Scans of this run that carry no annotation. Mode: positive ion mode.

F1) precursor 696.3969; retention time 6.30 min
263.230=1000
245.220=596
337.268=311
264.230=214
161.127=121
163.056=121
355.274=88
246.226=83
145.047=75
338.274=71

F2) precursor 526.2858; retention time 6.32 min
385.268=1000
386.271=348
131.083=317
93.068=269
105.068=251
91.052=205
95.085=187
107.085=156
119.085=148
184.070=140

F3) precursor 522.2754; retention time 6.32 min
337.268=1000
184.071=478
338.271=375
98.983=305
173.019=235
120.963=230
155.008=203
109.099=185
361.269=141
350.259=120

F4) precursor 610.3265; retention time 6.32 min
337.268=1000
158.079=973
176.089=406
338.272=259
140.067=250
122.060=179
220.033=167
556.297=133
538.288=88
276.063=87

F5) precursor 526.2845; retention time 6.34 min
184.069=1000
385.266=839
105.068=494
107.082=410
386.275=328
186.075=306
119.085=296
91.053=219
133.098=218
185.071=208

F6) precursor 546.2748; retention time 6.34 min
184.069=1000
146.979=876
484.242=467
338.273=379
95.085=337
147.983=303
361.267=239
105.068=165
131.084=152
337.275=150

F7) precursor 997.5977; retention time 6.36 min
520.326=1000
184.068=432
521.329=276
522.332=42

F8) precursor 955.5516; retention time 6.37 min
478.279=1000
337.264=284
479.282=236
460.269=177
338.268=59
482.312=53

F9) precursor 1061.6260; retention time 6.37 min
184.068=1000
520.325=805
544.325=737
545.325=202
521.332=166
542.306=137
185.071=58
543.310=57
1061.622=42

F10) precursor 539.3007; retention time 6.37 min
483.234=1000
146.978=704
337.265=424
184.070=373
240.094=98
359.251=80
338.272=41

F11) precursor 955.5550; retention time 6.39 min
478.280=1000
337.265=366
479.285=250
460.270=188
338.268=92
461.273=44

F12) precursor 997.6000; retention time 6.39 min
520.327=1000
184.069=718
521.329=251
185.073=50
478.279=41

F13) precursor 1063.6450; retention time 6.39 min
184.068=1000
520.327=605
544.326=580
1063.650=234
521.328=187
545.329=173
185.072=85
478.280=59
568.328=54
566.313=53

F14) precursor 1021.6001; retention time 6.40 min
544.326=1000
184.068=926
520.325=303
545.331=296
521.330=89
546.332=67
185.072=52
542.309=45

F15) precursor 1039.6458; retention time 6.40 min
184.069=1000
520.327=676
544.324=339
521.334=181
494.310=145
185.074=130
566.310=122
1039.639=116
545.333=85
526.278=80

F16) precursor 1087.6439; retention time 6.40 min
184.069=1000
544.325=585
520.331=234
545.328=211
568.325=199
1087.637=114
569.324=85
566.313=78
478.284=76
185.069=58

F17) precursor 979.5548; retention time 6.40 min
502.281=1000
478.281=770
361.265=323
503.284=292
337.265=215
479.286=164
484.274=153
460.276=153
362.266=104
184.068=81

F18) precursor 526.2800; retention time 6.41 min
385.263=1000
184.069=562
131.082=545
481.224=328
354.270=325
117.064=288
386.263=282
104.106=279
91.052=248
98.980=220

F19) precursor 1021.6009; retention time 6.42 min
520.328=1000
184.069=520
544.331=365
521.333=300
313.266=235
542.309=227
314.274=178
502.285=161
555.279=136
522.343=126

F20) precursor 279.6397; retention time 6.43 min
184.068=1000
104.104=457
112.986=249
162.942=213
136.930=207
216.972=198
198.961=197
124.998=187
228.973=163
180.953=150

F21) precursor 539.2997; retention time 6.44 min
483.234=1000
104.104=645
337.263=110
502.314=99
484.234=87
146.979=62
473.188=45
184.066=41

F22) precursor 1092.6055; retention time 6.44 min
520.326=1000
521.329=520
568.326=400
569.328=312
1088.648=244
184.069=152
1089.650=128
104.104=107
522.334=97
570.335=85

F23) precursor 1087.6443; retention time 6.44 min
520.326=1000
568.324=823
1087.646=501
521.329=271
569.327=265
104.103=112
544.325=85
184.068=78
570.328=52
522.331=45

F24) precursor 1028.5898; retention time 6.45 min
520.324=1000
184.067=313
521.329=227
104.104=200
508.326=154
522.348=56

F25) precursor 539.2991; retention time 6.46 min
483.234=1000
104.104=592
184.069=69
502.320=67
337.263=57
146.977=49
484.235=48

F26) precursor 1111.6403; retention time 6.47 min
544.325=1000
568.323=782
569.329=303
545.327=264
1111.641=250
104.104=199
542.307=150
184.067=121
590.302=87
566.299=80

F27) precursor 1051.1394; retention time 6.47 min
520.325=1000
544.325=551
542.307=439
521.333=305
1039.654=174
545.320=168
568.326=142
543.310=120
1040.648=100
478.279=84

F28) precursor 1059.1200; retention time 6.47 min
520.324=1000
544.325=991
542.307=300
521.332=185
545.325=141
623.422=102
104.105=81
534.341=53
543.310=50
647.410=50

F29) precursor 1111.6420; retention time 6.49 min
313.263=1000
454.275=826
544.327=548
568.313=433
542.306=313
520.323=287
569.325=287
1111.655=202
545.334=201
1109.611=147

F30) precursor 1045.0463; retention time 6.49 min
520.326=1000
544.322=887
488.243=661
542.305=616
1040.646=489
521.330=456
568.323=347
545.322=321
431.225=308
1041.660=296

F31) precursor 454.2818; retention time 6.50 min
313.265=1000
257.241=171
314.268=159
282.270=157
95.081=110
109.097=96
239.233=80

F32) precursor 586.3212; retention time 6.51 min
313.264=1000
158.077=524
176.087=231
140.067=192
314.271=177
220.033=161
122.058=152
294.066=94
532.287=64
276.054=53

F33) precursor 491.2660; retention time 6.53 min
184.069=1000
155.007=782
337.271=140
98.981=132
124.997=128
95.081=99
133.097=98
86.093=92
104.104=79
109.100=73

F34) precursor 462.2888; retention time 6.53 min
290.277=1000
308.285=443
291.279=312
309.285=154
163.141=140
95.083=112
142.027=102
93.070=84
155.009=81
96.078=77

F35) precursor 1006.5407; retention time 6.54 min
498.269=1000
313.264=926
508.326=509
393.227=379
480.262=300
314.267=274
499.273=229
184.067=145
337.264=142
106.050=122

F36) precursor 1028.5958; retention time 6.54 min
520.325=1000
521.330=281
184.068=138
508.332=121
104.105=108
520.257=74

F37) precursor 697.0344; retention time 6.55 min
488.245=1000
242.146=599
559.281=479
672.361=356
243.129=258
489.245=252
355.225=222
647.326=181
143.077=159
560.281=127

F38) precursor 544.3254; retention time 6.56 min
184.068=1000
104.105=193
483.239=111
484.237=47
146.977=46
124.995=41

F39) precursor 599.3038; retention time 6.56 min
339.279=1000
340.283=238
155.007=221
107.084=139
188.086=134
184.065=84
98.985=77
135.104=75
173.013=73
111.114=65

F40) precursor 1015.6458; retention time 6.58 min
520.331=1000
496.329=993
184.069=967
518.307=558
1015.655=339
497.329=228
519.314=210
1013.637=173
521.335=152
104.105=110

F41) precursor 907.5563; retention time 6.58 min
454.284=1000
313.266=348
455.287=227
436.273=207
314.270=67
437.277=47
456.290=40

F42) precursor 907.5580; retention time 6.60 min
454.281=1000
313.265=356
436.271=223
455.285=216
314.269=77
437.275=48
393.230=44

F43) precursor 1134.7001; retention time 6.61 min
454.282=1000
455.286=220
907.556=211
908.553=86

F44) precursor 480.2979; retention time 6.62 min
339.283=1000
340.290=200
95.083=126
308.288=122
135.114=120
337.264=106
109.098=83
149.131=82
184.071=62
314.261=58

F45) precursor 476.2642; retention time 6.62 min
433.222=1000
313.265=610
195.000=436
339.285=226
337.267=222
434.228=186
353.265=155
314.270=145
120.960=127
449.188=116

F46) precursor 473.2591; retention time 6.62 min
433.222=1000
313.267=171
415.216=123
163.997=61
449.195=57
194.995=52
176.989=48

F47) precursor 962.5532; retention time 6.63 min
454.281=1000
313.266=454
455.282=339
339.285=331
436.271=324
508.321=179
518.308=155
437.277=147
340.286=132
456.285=128

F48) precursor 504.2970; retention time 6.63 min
184.068=1000
339.280=303
104.107=255
363.279=210
124.998=209
340.284=199
194.998=135
95.087=119
240.094=113
271.977=109

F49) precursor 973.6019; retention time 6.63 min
184.070=1000
496.325=954
520.324=657
454.284=270
518.305=243
339.281=192
521.336=187
313.263=175
497.335=165
459.227=70

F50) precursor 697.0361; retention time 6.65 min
488.248=1000
559.280=631
242.144=382
672.363=272
243.129=264
489.249=259
357.293=236
86.095=178
197.121=177
560.279=148

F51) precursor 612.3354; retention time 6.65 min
339.282=1000
158.077=533
140.067=341
176.085=324
340.284=225
220.031=155
558.305=133
294.061=133
122.060=100
341.294=63

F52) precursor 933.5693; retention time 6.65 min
339.280=1000
454.284=367
480.297=249
313.264=248
340.282=140
455.285=129
481.303=97
496.331=82
314.273=64
497.336=64

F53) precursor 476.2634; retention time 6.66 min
339.279=1000
135.112=215
109.099=203
308.288=178
121.098=163
122.025=150
95.082=147
190.955=128
151.984=118
358.229=115

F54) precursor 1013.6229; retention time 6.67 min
518.305=1000
104.104=328
519.309=261
496.324=207
1013.622=185
520.318=123
459.234=75
497.324=48

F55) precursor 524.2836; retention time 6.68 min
184.066=1000
104.104=566
339.279=239
86.096=175
340.284=156
155.004=150
478.315=149
98.981=97
496.333=84
314.031=82

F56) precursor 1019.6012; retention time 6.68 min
496.325=1000
497.327=255
520.320=193
104.105=184
519.308=86
184.071=82
518.308=81
521.317=74
1016.641=65
1015.633=65

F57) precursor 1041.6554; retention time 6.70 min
496.325=1000
546.337=780
497.323=349
547.343=308
1041.648=308
184.066=250
104.103=178
518.299=94
488.244=57
599.436=56

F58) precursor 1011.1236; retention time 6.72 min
496.327=1000
518.309=497
497.330=306
519.312=169
104.106=142
480.297=87
498.335=57
520.321=41

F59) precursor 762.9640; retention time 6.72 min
104.104=1000
496.325=450
518.311=368
184.071=197
105.112=96
497.327=91
760.558=49
339.265=47
459.204=46
478.320=46

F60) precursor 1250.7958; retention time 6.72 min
496.328=1000
522.344=360
497.325=304
480.296=224
991.645=189
498.335=109
518.313=91
481.301=85
1018.663=79
997.606=77

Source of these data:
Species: Mus musculus
Mass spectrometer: maXis
Study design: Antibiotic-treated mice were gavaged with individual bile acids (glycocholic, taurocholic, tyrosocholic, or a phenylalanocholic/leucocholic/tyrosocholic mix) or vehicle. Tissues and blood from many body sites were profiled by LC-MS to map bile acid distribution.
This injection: health: healthy; material: duodenum; extract: methanol-water (7:3); treatment: gavage of Taurocholic acid; method: C18 reverse phase, ESI positive, maXis Impact HD; background: antibiotic treated (ampicillin, vancomycin, neomycin, metronidazole)
Data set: Antibiotic Mice All Tissue
